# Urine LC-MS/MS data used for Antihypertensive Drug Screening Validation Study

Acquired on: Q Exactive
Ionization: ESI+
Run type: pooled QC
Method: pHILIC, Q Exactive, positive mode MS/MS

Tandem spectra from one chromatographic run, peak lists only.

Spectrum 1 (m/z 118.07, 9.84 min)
     peak_mz  rel_int [%]
=========================
     59.0731           56
     58.0655          100

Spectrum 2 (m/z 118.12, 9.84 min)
     peak_mz  rel_int [%]
=========================
     59.0731           55
     58.0655          100

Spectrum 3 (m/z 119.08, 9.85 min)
     peak_mz  rel_int [%]
=========================
     60.0767           60
     59.0731           42
     59.0688          100
     58.0652           75

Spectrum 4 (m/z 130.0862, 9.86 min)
     peak_mz  rel_int [%]
=========================
    130.0867           29
    126.0662            1
    121.9656            1
    120.0652           18
    119.0893            5
    118.0860           88
    114.0658            4
    106.0859            4
     84.0810          100
     82.0653            3
     76.0760            4
     74.0965            5
     58.0656            3

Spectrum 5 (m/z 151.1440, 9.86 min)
     peak_mz  rel_int [%]
=========================
    127.9958            4
     76.0754          100
     59.0732           28
     58.0656           34

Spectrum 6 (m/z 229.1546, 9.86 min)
     peak_mz  rel_int [%]
=========================
    229.1535          100
    170.0802            1
    142.0867           24
    126.0918            1
    124.0750            2
    114.0912            2
    114.0555            4
     96.0811            6
     70.0651           63
     68.0497            3
     60.0811            5
     59.0731            1
     58.0653            9
     55.0179            1

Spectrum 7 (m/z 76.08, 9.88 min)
     peak_mz  rel_int [%]
=========================
     59.0731           62
     58.0656          100

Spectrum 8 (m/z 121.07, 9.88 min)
     peak_mz  rel_int [%]
=========================
    121.0686           43
    104.0661            9
    103.0586            5
     75.0635            1
     61.0399          100
     59.0689           78
     58.0653           28

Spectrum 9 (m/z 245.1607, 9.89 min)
     peak_mz  rel_int [%]
=========================
    245.1607          100
    214.1173           15
    203.1493           10
    175.1076           18
    158.0813           34
    157.0983           12
    116.0708           21
    115.0869           16
    112.0759           10
     74.0233            4
     72.0805           10
     71.0607           40
     71.0495           16
     70.0651           83

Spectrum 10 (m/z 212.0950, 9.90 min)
     peak_mz  rel_int [%]
=========================
    212.0961          100
    168.0685            5
    166.0529            1
    123.0112           13
     90.0916           10
     88.0755            4
     72.0808           13
     70.0650            1
     59.0490            3
     58.0653           16
     56.0494            1
     53.0023            1

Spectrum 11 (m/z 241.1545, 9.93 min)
     peak_mz  rel_int [%]
=========================
    241.1534          100
    196.0963            6
    168.1011            1
    144.1014            1
    128.1075            3
     98.0961            2
     84.0804           14
     72.0805            1
     70.0652            8
     58.0653           34
     56.9651            1

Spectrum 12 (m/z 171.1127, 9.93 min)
     peak_mz  rel_int [%]
=========================
    171.1136           75
    154.0868            5
    130.0869            5
    125.1078          100
    108.0807           13
    100.1119            7
     89.0708            3
     84.0805           16
     83.0852            2
     72.0807           10
     72.0447            9
     58.0651            2
     57.0576           11
     55.0543            5

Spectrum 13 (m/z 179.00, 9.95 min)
     peak_mz  rel_int [%]
=========================
    160.9941            5
    151.9807            4
    145.9951            4
    136.9940            7
    130.9481            4
    122.9785           14
    120.9625            3
    119.9918          100
    106.9471            5
    104.9683           72
    102.9525           18
    100.9366           14
     90.9163           29
     70.9607            3

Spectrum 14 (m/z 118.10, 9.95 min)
     peak_mz  rel_int [%]
=========================
     72.0805            2
     59.0732           60
     58.0652          100

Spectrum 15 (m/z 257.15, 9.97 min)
     peak_mz  rel_int [%]
=========================
    257.1477            6
    212.0958           33
    140.0680          100
    123.0109            3
    114.0889            2
     90.0913            1
     74.0965           14
     72.0805            2
     59.0494            1
     59.0214            1
     58.0655            4

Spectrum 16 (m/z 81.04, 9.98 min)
     peak_mz  rel_int [%]
=========================
     77.0327            3
     73.0490            3
     65.9938            5
     54.0344          100
     53.9978           43

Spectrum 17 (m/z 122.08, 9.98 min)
     peak_mz  rel_int [%]
=========================
    107.0731            2
     62.0431           54
     62.0371           36
     61.0399          100
     61.0104            2
     58.0653           27

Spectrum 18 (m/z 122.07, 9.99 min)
     peak_mz  rel_int [%]
=========================
    122.0703            2
    107.0731            3
    106.0651            2
     68.9417            1
     66.0188            1
     62.0431           61
     62.0370           35
     61.0398          100
     58.0656           20
     51.0754            1

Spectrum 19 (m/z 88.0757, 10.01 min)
     peak_mz  rel_int [%]
=========================
     88.0753          100
     71.0686            4
     71.0493            3
     70.0650           70
     60.0810            3
     58.0656            3
     53.0390            4

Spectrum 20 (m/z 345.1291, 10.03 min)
     peak_mz  rel_int [%]
=========================
    228.0878            3
    152.0711          100
    118.0860           29
    111.0443            5
    110.0597           50
     96.0442           21
     95.0127            2
     92.0497            2
     85.0285            7
     73.0283            3
     71.0129            2
     65.0387            7
     59.0731            4
     58.0655            6

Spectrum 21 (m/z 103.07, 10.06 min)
     peak_mz  rel_int [%]
=========================
     75.0999            2
     74.0965            2
     62.0431           43
     62.0370           29
     61.0398          100
     59.0688            1
     58.0655            3

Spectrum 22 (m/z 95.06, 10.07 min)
     peak_mz  rel_int [%]
=========================
     95.0604           38
     68.9031            2
     68.0497           11
     54.0340           52
     53.9979          100

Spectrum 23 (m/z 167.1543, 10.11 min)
     peak_mz  rel_int [%]
=========================
    167.1540          100
    152.1319            2
    139.1234           13
    138.1157            3
    126.1281            3
    125.1078           23
    124.1118            3
    124.1000            4
    123.0912           14
    122.0960            5
     98.0962            4
     97.0767            2
     70.0650           11
     55.0544            2

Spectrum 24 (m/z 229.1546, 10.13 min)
     peak_mz  rel_int [%]
=========================
    229.1535          100
    142.0867           26
    124.0763            3
    114.0912            3
    114.0542            4
     97.0477            2
     96.0811            7
     96.0444            2
     70.0652           66
     68.0497            1
     60.0811            7
     59.0731            1
     58.0653           11

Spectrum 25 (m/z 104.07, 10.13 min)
     peak_mz  rel_int [%]
=========================
    104.0713            7
     63.0442          100
     62.0435            7
     61.0109            6
     58.0656           25

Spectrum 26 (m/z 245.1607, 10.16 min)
     peak_mz  rel_int [%]
=========================
    245.1602          100
    214.1202           10
    203.1492            4
    175.1078           12
    158.0814           22
    157.0964           10
    116.0712           13
    115.0868           17
    114.0912            3
     74.0233            8
     72.0805            3
     71.0607           29
     71.0492           12
     70.0651           65

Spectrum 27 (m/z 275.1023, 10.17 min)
     peak_mz  rel_int [%]
=========================
    234.0778            2
    224.1789            1
    141.1117            1
    138.0555          100
    137.8912            1
    127.1281            1
    110.0600           16
     96.0444            2
     94.0651           26
     93.0565            1
     75.9968            1
     53.0390            1
     52.0011            1

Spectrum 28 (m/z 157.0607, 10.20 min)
     peak_mz  rel_int [%]
=========================
    157.0610           28
    113.1072            4
    111.0921            2
    111.0555          100
     95.0602            2
     83.0602           37
     82.0527           44
     81.0448            6
     70.0650            2
     56.0498            3

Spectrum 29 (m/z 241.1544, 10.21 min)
     peak_mz  rel_int [%]
=========================
    241.1535          100
    196.0965            6
    173.9967            1
    144.1015            1
    135.0069            1
    128.1070            4
    116.9971            1
    114.0554            1
     98.0962            1
     84.0805           14
     81.0330            1
     70.0652            6
     58.0653           34
     56.9652            1

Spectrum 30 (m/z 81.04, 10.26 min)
     peak_mz  rel_int [%]
=========================
     77.0597            4
     70.8905            3
     59.8884            3
     54.0340          100
     53.9979           35

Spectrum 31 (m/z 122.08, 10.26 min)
     peak_mz  rel_int [%]
=========================
    107.0731            3
     95.0601            2
     91.0561            2
     77.9320            1
     62.0431           57
     62.0366           38
     61.0399          100
     58.0651            8

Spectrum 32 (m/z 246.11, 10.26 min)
     peak_mz  rel_int [%]
=========================
    246.1092           11
    188.0713           15
    146.0599            9
    143.0733            3
    133.0496            2
    132.0811            3
    118.0653           12
    117.0571            2
    115.0543            2
    114.0657          100
     91.0544            4
     73.0283            2
     57.0337            5
     55.0179            2

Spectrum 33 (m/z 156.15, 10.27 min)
     peak_mz  rel_int [%]
=========================
    139.1234            4
    113.1071          100
    113.0602            3
    110.0960           10
     96.0810           22
     95.0601            3
     90.0249            2
     74.9120            2
     72.0805            4
     70.0651           30
     58.0651            4
     56.0498            2

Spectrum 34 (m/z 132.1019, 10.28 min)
     peak_mz  rel_int [%]
=========================
    132.1013           56
    114.0912           36
     87.0443          100
     72.0805            2
     71.0493            2
     69.9417            1
     69.0335            7
     58.0651            2

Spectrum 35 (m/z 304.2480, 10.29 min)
     peak_mz  rel_int [%]
=========================
    199.1690           13
    111.1165          100
     86.0969            1
     83.0852            1
     81.9351            1
     69.0701           77
     55.0545           13
     53.0027            5

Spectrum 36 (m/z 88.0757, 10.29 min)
     peak_mz  rel_int [%]
=========================
     88.0755          100
     74.0227            3
     71.0493            6
     70.1045            3
     70.0651           80
     53.0390            3
     53.0023            2

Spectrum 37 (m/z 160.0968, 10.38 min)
     peak_mz  rel_int [%]
=========================
    160.0970          100
    142.0867            1
    114.0914            3
    102.0549            2
    100.0755            2
     88.0756           21
     70.0652            6
     58.0653           12

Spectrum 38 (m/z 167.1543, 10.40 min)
     peak_mz  rel_int [%]
=========================
    167.1543          100
    139.1232           13
    138.1142            8
    137.1067            8
    125.1069           16
    124.1131            3
    124.0999            3
    123.0914           13
    111.0921            3
     98.0962            4
     96.0810            2
     95.0602            2
     75.0339            2
     70.0650            9

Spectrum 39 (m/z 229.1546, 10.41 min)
     peak_mz  rel_int [%]
=========================
    229.1542           95
    142.0865           26
    132.0654            4
    124.0751            2
    114.0913            2
    114.0553            5
     96.0810            8
     70.0650          100
     68.0497            3
     60.0810            5
     58.0655           10
     55.0183            2

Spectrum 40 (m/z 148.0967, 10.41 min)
     peak_mz  rel_int [%]
=========================
    148.0973          100
    123.9637            3
    118.0861            1
    104.0704           11
    102.0912           13
     87.0635            4
     87.0443           19
     86.0598            1
     84.0803            3
     64.9275            4
     62.0604            7
     60.0810            3
     59.0734            5
     58.0653           60

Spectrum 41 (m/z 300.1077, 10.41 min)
     peak_mz  rel_int [%]
=========================
    300.1085           45
    241.0327            8
    144.1015            4
    139.0025           11
    133.0860            2
    104.8928            1
     95.0127            5
     85.0287          100
     84.0811            7
     60.0810            8
     58.0652            2
     57.0337            1

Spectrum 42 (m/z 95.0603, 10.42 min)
     peak_mz  rel_int [%]
=========================
     95.0601           78
     68.0497           12
     67.0290            3
     54.0343           54
     53.9978          100

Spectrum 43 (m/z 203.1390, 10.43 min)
     peak_mz  rel_int [%]
=========================
    203.1383           43
    186.1128            3
    185.1290            4
    143.1188            4
    129.1383            7
    126.0918            9
    125.1078            3
    112.1120           11
    100.0757          100
     98.0604            5
     84.0804           10
     72.0441            9
     58.0653            6

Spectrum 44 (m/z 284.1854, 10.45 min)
     peak_mz  rel_int [%]
=========================
    284.1842          100
    190.1757            6
    148.1486            6
    116.1068           11
    105.0693            7
    103.0547            9
     98.9840           13
     91.0536           10
     74.0602           10
     70.0650            5
     56.0498            7
     54.0523            4

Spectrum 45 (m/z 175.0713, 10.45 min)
     peak_mz  rel_int [%]
=========================
    175.0723          100
    158.0457           25
    133.0608           18
    130.0501           20
    115.0390           44
     97.0286           59
     88.0393           48
     87.0550           15
     85.0287           64
     74.0238           17
     71.0129           15
     70.0289           26
     69.0336           16
     61.0398           69

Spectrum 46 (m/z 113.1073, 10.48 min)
     peak_mz  rel_int [%]
=========================
    113.1070           33
     96.0810           45
     95.0602            3
     94.0650            2
     81.0572            3
     80.0492            2
     79.0539            2
     72.0805            7
     70.0651          100
     58.0652           11
     56.0498            2
     53.0386            3

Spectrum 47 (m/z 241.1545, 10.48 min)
     peak_mz  rel_int [%]
=========================
    241.1535          100
    196.0966            5
    171.1116            1
    168.1012            1
    144.1014            1
    128.1072            3
     98.0962            1
     98.0602            1
     84.0805           16
     72.0811            1
     70.0652            7
     58.0653           34

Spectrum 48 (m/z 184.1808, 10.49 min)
     peak_mz  rel_int [%]
=========================
    184.1798           20
    141.1388           19
    139.1234            8
    113.1069           86
    104.1065            6
     98.0962           26
     97.0758            8
     96.0810           10
     96.0444            6
     84.0811            9
     72.0806          100
     70.0651           43
     58.0656            7
     56.0498            6

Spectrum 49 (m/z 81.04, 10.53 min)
     peak_mz  rel_int [%]
=========================
     54.0340          100
     53.9978           31

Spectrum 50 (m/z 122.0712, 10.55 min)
     peak_mz  rel_int [%]
=========================
    122.0716           22
    107.0731            2
     95.0602          100
     81.0448           11
     68.0497            6
     58.0651            4
     54.0342            2

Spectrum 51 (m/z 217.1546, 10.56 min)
     peak_mz  rel_int [%]
=========================
    217.1536          100
    199.1448            3
    175.1430            9
    130.1221            6
    130.0856           11
    129.1379            3
    126.0917            3
    114.1270            3
     86.0963            4
     85.0643            3
     84.0805           99
     67.0542            9
     58.0651            3
     56.0500            6

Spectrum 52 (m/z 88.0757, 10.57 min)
     peak_mz  rel_int [%]
=========================
     88.0754          100
     71.0686            4
     71.0492            4
     70.0651           66
     53.0389            4
     53.0027            2

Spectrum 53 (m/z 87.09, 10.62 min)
     peak_mz  rel_int [%]
=========================
     87.0920           22
     70.0650          100
     58.0655            4
     53.0389           12

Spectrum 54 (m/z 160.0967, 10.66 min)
     peak_mz  rel_int [%]
=========================
    160.0970          100
    102.0549            1
    100.0756            1
     88.0756           21
     82.0647            1
     70.0650            1
     58.0654           14

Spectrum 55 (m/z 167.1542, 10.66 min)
     peak_mz  rel_int [%]
=========================
    167.1544          100
    152.1302            2
    139.1235            9
    138.1157            4
    137.1068            3
    126.1281            2
    125.1070           15
    124.0987            3
    123.0914           15
    122.0960            4
    111.0921            2
    110.0840            2
     98.0962            2
     70.0650            7

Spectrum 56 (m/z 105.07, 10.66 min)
     peak_mz  rel_int [%]
=========================
     59.0689          100
     58.0653           38

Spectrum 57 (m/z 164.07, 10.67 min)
     peak_mz  rel_int [%]
=========================
    164.0717           12
    147.0480          100
    146.0605            7
    119.0166           39
    118.0655            4
    118.0350            9
    101.0060            8
    100.0241           17
     91.0545            3
     89.1043            2
     87.0443           31
     73.0105           16
     69.0336            2
     61.0109           78

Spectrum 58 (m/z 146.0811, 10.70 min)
     peak_mz  rel_int [%]
=========================
    146.0805           46
    100.0756          100
     82.0647           69
     72.0805            3
     67.0416            4

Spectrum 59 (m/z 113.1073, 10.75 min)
     peak_mz  rel_int [%]
=========================
    113.1069           30
     96.0809           46
     95.0601            3
     95.0241           11
     94.0650            1
     81.0572            6
     79.0545            1
     72.0811            7
     70.0651          100
     66.9338            1
     58.0656           11
     56.0498            2
     53.0390            2

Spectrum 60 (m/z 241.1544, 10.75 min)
     peak_mz  rel_int [%]
=========================
    241.1534          100
    213.1577            1
    196.0963            5
    168.1012            1
    159.9798            1
    128.1071            3
    114.0542            1
     98.0961            2
     84.0804           16
     72.0805            1
     70.0651            6
     58.0653           32

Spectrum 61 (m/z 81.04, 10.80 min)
     peak_mz  rel_int [%]
=========================
     54.0343          100
     53.9978           35

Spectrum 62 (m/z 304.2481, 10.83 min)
     peak_mz  rel_int [%]
=========================
    281.3249            1
    199.1686           13
    111.1165          100
     83.0852            2
     69.0701           87
     57.0701            1
     55.0544           15
     53.0024            9

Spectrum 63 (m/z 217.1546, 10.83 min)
     peak_mz  rel_int [%]
=========================
    217.1537          100
    199.1422            3
    175.1430            9
    130.1221            7
    130.0855           11
    114.1282            4
    114.0543            3
    100.0755            6
     86.0961            2
     85.0644            2
     84.0805           88
     70.0650            3
     67.0545            6
     56.0498            3

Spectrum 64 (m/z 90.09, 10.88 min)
     peak_mz  rel_int [%]
=========================
     90.0914           50
     72.0806          100
     70.0651           12
     57.0574            4
     55.0547            1

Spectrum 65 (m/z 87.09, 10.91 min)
     peak_mz  rel_int [%]
=========================
     87.0919           18
     70.0650          100
     58.0656            6
     53.0390           11

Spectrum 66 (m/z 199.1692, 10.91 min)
     peak_mz  rel_int [%]
=========================
    183.9310            2
    181.0712            3
    111.1165           68
     83.0852            4
     74.0965            2
     69.0701          100
     55.0543           14
     53.0023           10

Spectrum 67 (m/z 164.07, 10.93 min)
     peak_mz  rel_int [%]
=========================
    164.0716            9
    147.0480          100
    146.0605            3
    119.0165           30
    118.0654            2
    118.0350            7
    105.0438            6
    101.0050            6
    100.0243           16
     87.0443           18
     73.0106           15
     69.0335            4
     61.0110           70
     60.0810            4

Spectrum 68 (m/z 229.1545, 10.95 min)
     peak_mz  rel_int [%]
=========================
    229.1534          100
    170.0823            2
    142.0867           28
    124.0750            2
    114.0912            2
    114.0542            3
     98.0602            1
     96.0811            8
     70.0651           70
     68.0497            3
     60.0812            7
     59.0731            1
     58.0653           11
     55.0183            2

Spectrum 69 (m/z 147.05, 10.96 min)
     peak_mz  rel_int [%]
=========================
    130.0502            2
    123.9637           89
    105.9531            6
    101.0791            4
     87.0442            2
     83.0686            3
     82.9381            2
     64.9274          100
     61.0108            2

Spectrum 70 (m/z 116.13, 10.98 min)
     peak_mz  rel_int [%]
=========================
     73.0839            3
     72.0811           16
     70.0650          100

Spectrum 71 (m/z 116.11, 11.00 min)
     peak_mz  rel_int [%]
=========================
     75.0999            1
     73.0840            2
     72.0811           15
     70.0650          100

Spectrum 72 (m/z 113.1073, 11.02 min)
     peak_mz  rel_int [%]
=========================
    113.1071           34
    103.0388            2
    102.1282            4
     96.0810           53
     95.0602            7
     81.0572            3
     80.0492            2
     79.0545            2
     74.0965           28
     72.0805           12
     70.0651          100
     58.0653           13
     56.0498            3
     53.0390            3

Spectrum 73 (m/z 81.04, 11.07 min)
     peak_mz  rel_int [%]
=========================
     75.9968            4
     66.0203            3
     62.0222            3
     54.0343          100
     53.9978           31

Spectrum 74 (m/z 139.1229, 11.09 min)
     peak_mz  rel_int [%]
=========================
    139.1233          100
    124.0999            1
    111.0921           16
    111.0554            1
    110.0839            1
    109.0766            6
     98.0962           11
     97.0759            5
     96.0810            1
     95.0601            1
     84.0803            1
     81.0697            1
     70.0651           13
     56.9649           10

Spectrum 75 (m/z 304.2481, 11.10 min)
     peak_mz  rel_int [%]
=========================
    199.1685           14
    126.0541            1
    111.1165          100
     83.0852            2
     71.0487            2
     69.0701           78
     57.0701            1
     55.0544           12
     53.0023            6

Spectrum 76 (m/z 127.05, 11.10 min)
     peak_mz  rel_int [%]
=========================
    127.0506           14
    121.7066            3
     99.2826            3
     84.0810           17
     81.0447          100
     66.3277            2
     64.2700            2
     63.3529            2
     62.5922            2
     57.6801            3
     51.6818            2

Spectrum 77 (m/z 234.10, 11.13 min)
     peak_mz  rel_int [%]
=========================
    217.1050            1
    216.0861            7
    210.8996           57
    198.0773           23
    197.8794            1
    187.8829          100
    170.0822            2
    169.8721            4
    144.9931            7
    112.0736            1
    110.0598            1
     70.0288            5
     62.9294           46
     55.0183            7

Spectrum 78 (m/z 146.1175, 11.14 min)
     peak_mz  rel_int [%]
=========================
    146.1173           84
    127.0466            1
    122.9695            6
    121.9655            4
    119.8833            1
    100.0756           33
     99.0158            1
     87.0443          100
     86.0597            2
     82.0655           13
     62.9291           12
     60.0812           42
     58.0651            6

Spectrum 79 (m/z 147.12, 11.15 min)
     peak_mz  rel_int [%]
=========================
    147.1204            5
    123.9646           94
    119.0166            1
    105.9539            6
    101.0791            1
     88.0470            4
     87.0442            2
     82.9381            1
     64.9274          100

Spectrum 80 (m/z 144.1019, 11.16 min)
     peak_mz  rel_int [%]
=========================
    144.1014           74
     98.0795            1
     72.0805            7
     59.0732           36
     58.0653          100

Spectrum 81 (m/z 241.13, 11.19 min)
     peak_mz  rel_int [%]
=========================
    241.1320           11
    224.1022           35
    195.1232            5
    178.0970           10
    170.0926           34
    136.0876            5
    124.0866          100
    109.0764           20
     97.0757            5
     95.0601            9
     83.0600           25
     74.0964            4
     68.0497            4
     56.0498            5

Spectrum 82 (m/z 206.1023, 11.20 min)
     peak_mz  rel_int [%]
=========================
    189.0756           15
    178.0475            2
    171.0640           17
    135.0441            5
    129.0544          100
    111.0444           27
    107.0605            2
    107.0489            3
    101.0608            2
     87.0442            2
     83.0494           11
     79.0545            2
     69.0337           33
     55.0544           13

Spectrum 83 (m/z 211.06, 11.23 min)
     peak_mz  rel_int [%]
=========================
    211.0569          100
    170.0908            8
    140.1265           13
    105.0336            3
     98.9843           19
     71.0686            2
     59.0494            2

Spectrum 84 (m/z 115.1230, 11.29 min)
     peak_mz  rel_int [%]
=========================
    115.1234            3
     98.0961            5
     74.0965           49
     72.0806          100
     70.0656            1
     58.0656            1
     57.0574            8
     55.0544           40

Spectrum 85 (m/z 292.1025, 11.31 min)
     peak_mz  rel_int [%]
=========================
    274.0918           13
    197.0452           29
    179.0341           12
    167.0334           36
    166.0488           11
    121.0282          100
    114.0545           58
     96.0444           15
     95.0487           11
     80.0492            9
     72.0445           15
     65.0387           24
     60.0444            9
     55.0179            9

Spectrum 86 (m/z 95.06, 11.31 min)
     peak_mz  rel_int [%]
=========================
     95.0602           70
     81.9568            2
     76.0534            2
     68.0492            7
     54.0344           45
     53.9979          100

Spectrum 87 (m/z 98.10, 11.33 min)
     peak_mz  rel_int [%]
=========================
     98.0961          100
     81.0697            5
     70.0650           12
     56.0498           13
     55.0544           25

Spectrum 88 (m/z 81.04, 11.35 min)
     peak_mz  rel_int [%]
=========================
     65.9934            4
     54.0344          100
     53.9978           32

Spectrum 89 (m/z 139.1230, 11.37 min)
     peak_mz  rel_int [%]
=========================
    139.1234          100
    124.1000            1
    122.0960            1
    111.0921           18
    110.0840            3
    109.0765            6
     98.0962           13
     97.0760            6
     96.0810            3
     95.0602            1
     81.0697            3
     79.0539            1
     70.0651           12
     56.9652            7

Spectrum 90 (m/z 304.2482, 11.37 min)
     peak_mz  rel_int [%]
=========================
    199.1685           13
    171.0777            1
    111.1165          100
     84.0811            1
     83.0852            3
     69.0700           87
     57.0701            1
     55.0544           13
     53.0024            5

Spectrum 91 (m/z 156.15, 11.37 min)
     peak_mz  rel_int [%]
=========================
    114.0551           20
    113.1071          100
    110.0960            4
    110.0708            6
     96.0811           22
     86.0598           13
     81.0697            5
     72.0805            6
     70.0652           40
     69.0575            4
     69.0336            3
     68.0497            6
     58.0652            4
     55.0544            4
